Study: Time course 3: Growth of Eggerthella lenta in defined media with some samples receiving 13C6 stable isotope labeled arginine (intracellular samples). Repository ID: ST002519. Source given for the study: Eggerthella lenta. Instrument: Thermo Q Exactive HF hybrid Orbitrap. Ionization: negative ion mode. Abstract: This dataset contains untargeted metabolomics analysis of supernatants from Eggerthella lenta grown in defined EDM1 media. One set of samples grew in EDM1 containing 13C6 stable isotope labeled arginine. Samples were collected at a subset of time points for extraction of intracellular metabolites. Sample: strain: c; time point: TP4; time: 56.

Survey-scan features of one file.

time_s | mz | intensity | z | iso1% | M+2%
463 | 537.9007 | 1.0e4 | - | - | -
464 | 401.9259 | 2.0e4 | - | - | -
465 | 115.9446 | 8.1e4 | - | - | -
465 | 462.8787 | 5.2e4 | - | - | -
465 | 112.9647 | 3.5e4 | - | - | -
465 | 398.8868 | 1.8e4 | - | - | -
465 | 608.8099 | 1.2e4 | - | - | -
465 | 116.0378 | 1.0e4 | - | - | -
465 | 174.9263 | 1.2e5 | - | - | -
465 | 326.9036 | 1.2e5 | 1 | 7 | 30
465 | 171.9318 | 5.4e4 | - | - | -
465 | 100.9156 | 4.6e4 | - | - | -
465 | 472.8340 | 2.4e4 | - | - | -
465 | 115.9292 | 2.0e4 | - | - | -
465 | 147.9470 | 1.9e4 | - | - | -
465 | 121.9047 | 1.9e4 | - | - | -
465 | 98.9069 | 1.8e4 | - | - | -
465 | 128.0091 | 1.8e4 | - | - | -
465 | 411.8813 | 1.7e4 | - | - | -
465 | 128.0628 | 1.6e4 | - | - | -
465 | 330.8996 | 1.5e4 | - | - | -
465 | 540.8222 | 1.4e4 | - | - | -
465 | 404.8467 | 1.3e4 | - | - | -
465 | 158.0459 | 1.3e4 | - | - | -
465 | 116.0592 | 1.2e4 | - | - | -
465 | 384.8624 | 1.2e4 | - | - | -
465 | 316.8747 | 1.2e4 | - | - | -
465 | 406.8469 | 1.2e4 | - | - | -
465 | 232.9442 | 1.1e4 | - | - | -
466 | 118.0510 | 9.2e4 | - | - | -
466 | 115.9226 | 9.1e4 | - | - | -
466 | 134.8652 | 7.1e4 | - | - | -
466 | 112.9888 | 2.9e4 | - | - | -
466 | 275.8800 | 2.6e4 | - | - | -
466 | 229.8743 | 2.0e4 | - | - | -
466 | 225.8976 | 2.0e4 | - | - | -
466 | 182.8967 | 1.8e4 | - | - | -
466 | 132.0303 | 1.6e4 | - | - | -
466 | 85.9466 | 1.3e4 | - | - | -
466 | 158.9391 | 1.3e4 | - | - | -
